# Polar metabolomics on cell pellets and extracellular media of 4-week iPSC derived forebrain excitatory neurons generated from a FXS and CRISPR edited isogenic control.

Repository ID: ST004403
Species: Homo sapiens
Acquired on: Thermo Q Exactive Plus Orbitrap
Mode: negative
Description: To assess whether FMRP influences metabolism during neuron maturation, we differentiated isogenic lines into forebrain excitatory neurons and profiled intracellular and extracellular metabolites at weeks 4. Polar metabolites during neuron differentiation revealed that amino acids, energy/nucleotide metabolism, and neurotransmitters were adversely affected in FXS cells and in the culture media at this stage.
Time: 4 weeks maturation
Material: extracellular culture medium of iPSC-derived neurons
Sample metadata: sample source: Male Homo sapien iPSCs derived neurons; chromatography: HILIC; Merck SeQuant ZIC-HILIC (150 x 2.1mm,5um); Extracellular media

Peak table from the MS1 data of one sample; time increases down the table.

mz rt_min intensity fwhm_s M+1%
170.996 11.60 1.5e5 145 -
215.009 11.60 1.1e5 125 -
156.041 11.60 8.6e4 7 -
146.024 11.62 1.3e5 358 -
117.055 11.62 8.8e4 20 -
101.034 11.67 8.9e4 32 -
162.893 11.72 1.3e5 22 -
264.101 11.72 1.1e5 9 -
199.098 11.72 9.7e4 13 -
250.085 11.72 9.4e4 9 -
236.870 11.72 2.3e5 26 -
238.870 11.74 3.9e5 27 -
234.872 11.74 3.4e5 30 -
242.873 11.74 2.7e5 26 -
239.871 11.74 2.3e5 31 -
129.018 11.74 1.1e5 22 -
214.109 11.74 9.2e4 29 -
240.871 11.77 5.5e5 32 -
117.020 11.77 4.5e5 7 -
185.046 11.77 2.9e5 51 -
213.078 11.77 2.4e5 52 -
97.003 11.77 1.9e5 25 -
206.068 11.77 1.4e5 51 -
127.014 11.77 1.2e5 35 -
245.079 11.77 1.1e5 9 -
238.085 11.77 1.1e5 7 -
318.849 11.77 9.9e4 24 -
226.110 11.79 1.1e5 8 -
195.052 11.79 9.4e4 25 -
237.871 11.81 4.2e5 29 -
180.957 11.81 1.5e5 88 -
120.019 11.86 5.0e5 54 -
189.041 11.86 2.4e5 27 -
148.062 11.86 2.2e5 61 -
239.105 11.86 2.1e5 17 -
153.030 11.86 2.0e5 36 -
141.066 11.86 1.8e5 100 -
186.067 11.86 1.8e5 19 -
119.043 11.86 1.4e5 12 -
164.057 11.86 1.4e5 23 -
141.020 11.86 1.2e5 6 -
216.052 11.86 1.1e5 29 -
139.061 11.86 1.1e5 33 -
270.100 11.86 9.7e4 9 -
155.065 11.86 9.1e4 10 -
117.020 11.89 4.6e5 9 -
200.057 11.89 4.0e5 58 -
134.046 11.89 3.5e5 40 -
117.045 11.89 2.0e5 62 -
119.035 11.89 1.9e5 17 -
146.046 11.89 1.9e5 23 -
172.070 11.89 1.6e5 56 -
164.065 11.89 1.4e5 61 -
124.014 11.89 1.4e5 25 -
174.030 11.89 1.3e5 42 -
194.057 11.89 1.3e5 26 -
149.071 11.89 1.1e5 58 -
129.030 11.89 1.1e5 23 -
73.016 11.89 1.1e5 45 -
136.039 11.89 1.1e5 25 -
214.109 11.89 1.0e5 19 -
209.068 11.89 1.0e5 25 -
117.055 11.89 8.6e4 6 -
99.055 11.89 8.4e4 43 -
215.009 11.91 1.0e5 10 -
201.041 11.93 9.3e4 25 -
228.932 11.96 1.7e5 51 -
176.941 11.96 8.5e4 36 -
71.012 11.98 1.1e5 107 -
128.071 11.98 1.1e5 19 -
243.100 11.99 2.9e5 14 6
146.035 12.01 8.4e5 49 -
125.035 12.01 8.2e5 62 -
111.019 12.01 7.6e5 54 -
198.078 12.01 7.5e5 61 -
116.024 12.01 7.4e5 54 -
173.083 12.01 6.8e5 55 -
97.039 12.01 6.7e5 62 -
138.066 12.01 6.5e5 64 -
152.046 12.01 6.3e5 61 -
164.046 12.01 6.2e5 51 -
94.003 12.01 6.2e5 12 -
111.055 12.01 6.0e5 62 -
214.073 12.01 5.9e5 27 -
150.030 12.01 5.9e5 52 -
108.056 12.01 5.6e5 61 -
184.062 12.01 5.6e5 51 -
210.078 12.01 5.6e5 58 -
166.061 12.01 5.4e5 62 -
138.030 12.01 5.3e5 51 -
158.046 12.01 5.3e5 30 -
188.057 12.01 5.2e5 51 -
178.061 12.01 5.1e5 19 -
134.071 12.01 5.0e5 62 -
213.089 12.01 4.7e5 56 -
147.030 12.01 4.7e5 53 -
94.029 12.01 4.5e5 84 -
96.008 12.01 4.3e5 55 -
205.073 12.01 4.2e5 59 -
185.083 12.01 4.1e5 58 -
200.094 12.01 4.1e5 61 -
89.013 12.01 4.0e5 51 -
161.082 12.01 4.0e5 61 -
96.055 12.01 4.0e5 64 -
174.078 12.01 3.9e5 59 -
159.030 12.01 3.9e5 52 -
156.056 12.01 3.9e5 52 -
196.062 12.01 3.8e5 58 -
101.060 12.01 3.7e5 323 -
119.060 12.01 3.7e5 62 -
158.035 12.01 3.6e5 26 -
135.067 12.01 3.4e5 26 -
142.040 12.01 3.3e5 27 -
203.057 12.01 3.1e5 32 -
151.062 12.01 3.1e5 54 -
165.077 12.01 3.1e5 61 -
155.035 12.01 3.1e5 54 -
211.073 12.01 3.0e5 61 -
149.035 12.01 3.0e5 56 -
158.072 12.01 3.0e5 61 -
162.078 12.01 2.9e5 58 -
162.030 12.01 2.9e5 51 -
137.046 12.01 2.8e5 53 -
172.051 12.01 2.7e5 61 -
217.073 12.01 2.5e5 36 -
180.077 12.01 2.4e5 54 -
182.047 12.01 2.3e5 27 -
188.094 12.01 2.2e5 30 -
79.029 12.01 2.1e5 19 -
144.019 12.01 2.0e5 25 -
246.100 12.01 1.9e5 15 -
84.019 12.01 1.9e5 23 -
230.068 12.01 1.9e5 16 -
192.077 12.01 1.8e5 52 -
108.032 12.01 1.7e5 16 -
76.987 12.01 1.6e5 16 -
182.056 12.01 1.6e5 29 -
188.082 12.01 1.5e5 23 -
167.057 12.01 1.5e5 52 -
187.073 12.01 1.4e5 26 -
258.100 12.01 1.4e5 6 -
125.071 12.01 1.4e5 58 -
167.045 12.01 1.2e5 26 -
204.052 12.01 1.2e5 26 -
170.072 12.01 1.1e5 17 -
238.073 12.01 1.1e5 8 9
192.089 12.01 1.0e5 26 -
112.003 12.01 1.0e5 16 -
192.041 12.01 9.7e4 17 -
207.052 12.01 9.6e4 9 -
185.057 12.01 9.5e4 6 -
233.104 12.01 9.1e4 6 -
129.045 12.01 9.1e4 14 -
156.041 12.01 8.9e4 19 -
166.025 12.01 8.9e4 6 -
85.039 12.01 8.9e4 10 -
296.127 12.01 8.9e4 45 -
169.061 12.01 8.8e4 13 -
96.019 12.01 8.7e4 9 -
138.019 12.01 8.6e4 53 -
195.051 12.01 8.5e4 9 -
281.116 12.01 1.0e5 16 -
117.020 12.03 5.7e5 7 -
228.089 12.03 5.1e5 17 -
225.089 12.03 4.4e5 9 15
199.062 12.03 4.1e5 26 -
160.062 12.03 4.1e5 61 -
135.019 12.03 3.8e5 26 -
76.003 12.03 3.2e5 13 -
255.100 12.03 2.9e5 16 -
226.073 12.03 2.9e5 16 4
237.089 12.03 2.9e5 6 -
199.073 12.03 2.8e5 26 -
232.084 12.03 2.8e5 16 4
98.035 12.03 2.8e5 35 -
230.105 12.03 2.6e5 19 5
115.029 12.03 2.4e5 52 -
240.089 12.03 2.4e5 6 4
212.057 12.03 2.2e5 58 -
242.105 12.03 2.2e5 14 -
94.040 12.03 2.0e5 43 -
207.088 12.03 2.0e5 62 -
197.083 12.03 1.9e5 23 -
108.044 12.03 1.9e5 78 -
155.045 12.03 1.8e5 74 -
158.054 12.03 1.8e5 61 -
224.094 12.03 1.8e5 7 -
227.105 12.03 1.8e5 6 -
178.073 12.03 1.7e5 30 -
218.104 12.03 1.7e5 61 -
220.084 12.03 1.7e5 17 -
267.100 12.03 1.6e5 16 -
215.068 12.03 1.6e5 55 -
180.041 12.03 1.6e5 49 -
96.044 12.03 1.6e5 27 -
217.084 12.03 1.5e5 17 -
181.051 12.03 1.5e5 26 -
282.111 12.03 1.4e5 14 -
231.089 12.03 1.4e5 14 -
168.077 12.03 1.4e5 26 -
